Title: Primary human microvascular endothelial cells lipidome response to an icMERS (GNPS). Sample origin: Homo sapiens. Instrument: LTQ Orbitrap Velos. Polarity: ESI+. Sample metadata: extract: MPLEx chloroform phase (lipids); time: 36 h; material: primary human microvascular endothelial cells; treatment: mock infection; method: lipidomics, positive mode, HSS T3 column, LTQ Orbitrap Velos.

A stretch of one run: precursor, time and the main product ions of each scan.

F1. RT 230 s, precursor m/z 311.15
Major (>20%): 253.140,253.104,251.124,237.146,237.109,223.130,221.114,193.083,181.083,179.104,179.067,123.041
Moderate (5-20%): 293.134,279.156,279.120,251.161,223.093,195.138,195.098,183.062,177.088,169.047,167.103,165.088,151.072,139.073,137.057,121.062

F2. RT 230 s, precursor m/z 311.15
Major (>20%): 293.142,279.128,253.166,251.133,237.145,229.070,223.133,195.100,193.086,181.121,179.105,177.137,137.057,123.072
Moderate (5-20%): 255.255,241.216,239.189,221.145,211.105,197.185,183.140,167.140,165.108,163.121,153.052,139.061,138.090,125.106

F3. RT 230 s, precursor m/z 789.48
Major (>20%): 414.235,398.240

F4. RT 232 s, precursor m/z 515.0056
Major (>20%): 268.998,186.995,104.992

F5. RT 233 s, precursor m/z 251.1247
Major (>20%): 233.094,193.104
Moderate (5-20%): 215.240,209.197,205.194,191.119,175.051,163.200,129.085,123.103
Minor (<5%): 219.182,195.247,117.136

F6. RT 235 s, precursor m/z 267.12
Major (>20%): 249.098,209.087,207.108,197.097,193.055,179.088
Moderate (5-20%): 237.132,235.220,231.142,225.138,221.211,211.211,191.106,184.999,169.078,153.110,151.081,140.163,137.129,136.143,125.037,123.006,121.115
Minor (<5%): 223.208,149.045,147.186,139.150,113.027

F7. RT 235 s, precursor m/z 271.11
Major (>20%): 271.108,197.114,197.078,139.073
Moderate (5-20%): 189.085,189.049,183.062,181.083,138.065,137.057,128.953,125.020,123.041,106.996,104.992
Minor (<5%): 198.112,189.000,186.996,157.083,155.068,105.995

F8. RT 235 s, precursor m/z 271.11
Major (>20%): 253.124,197.073,188.995,139.079,137.109
Moderate (5-20%): 254.258,243.179,239.089,235.234,227.096,215.184,213.178,211.249,183.139,181.059,171.118,155.063,138.134,124.974,123.026,112.999
Minor (<5%): 195.107,187.003

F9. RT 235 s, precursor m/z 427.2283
Major (>20%): 427.231,353.193,306.851,295.151,235.130,181.083,164.920
Moderate (5-20%): 367.240,335.182,309.167,293.172,279.156,255.156,255.120,237.109,223.094,221.115,197.114,197.078,195.099,193.120,183.062,179.104,177.088,137.057,123.041
Minor (<5%): 410.221,193.083

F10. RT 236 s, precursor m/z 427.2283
Major (>20%): 427.229,410.230,367.258,353.219,345.070,306.987,295.132,293.154,279.165,255.101,237.112,235.152,221.121,195.121,181.096,177.088
Moderate (5-20%): 409.250,395.188,369.225,335.215,311.154,309.301,253.154,223.105,197.102,193.097,137.040,123.086

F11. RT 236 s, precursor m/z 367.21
Major (>20%): 349.176,309.101,307.170,293.122,285.050,279.130,237.091,235.072,193.077
Moderate (5-20%): 335.296,321.263,291.118,267.146,253.105,251.128,249.137,247.098,221.089,209.087,203.136,197.165,195.065,181.021,179.045,165.051,136.968,122.991
Minor (<5%): 289.225

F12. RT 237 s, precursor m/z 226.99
Major (>20%): 209.163,208.199,191.169,169.064,144.966
Moderate (5-20%): 210.115,195.078,181.135,167.133,165.152,163.170,153.157,139.146,127.157,123.095
Minor (<5%): 141.088,109.068
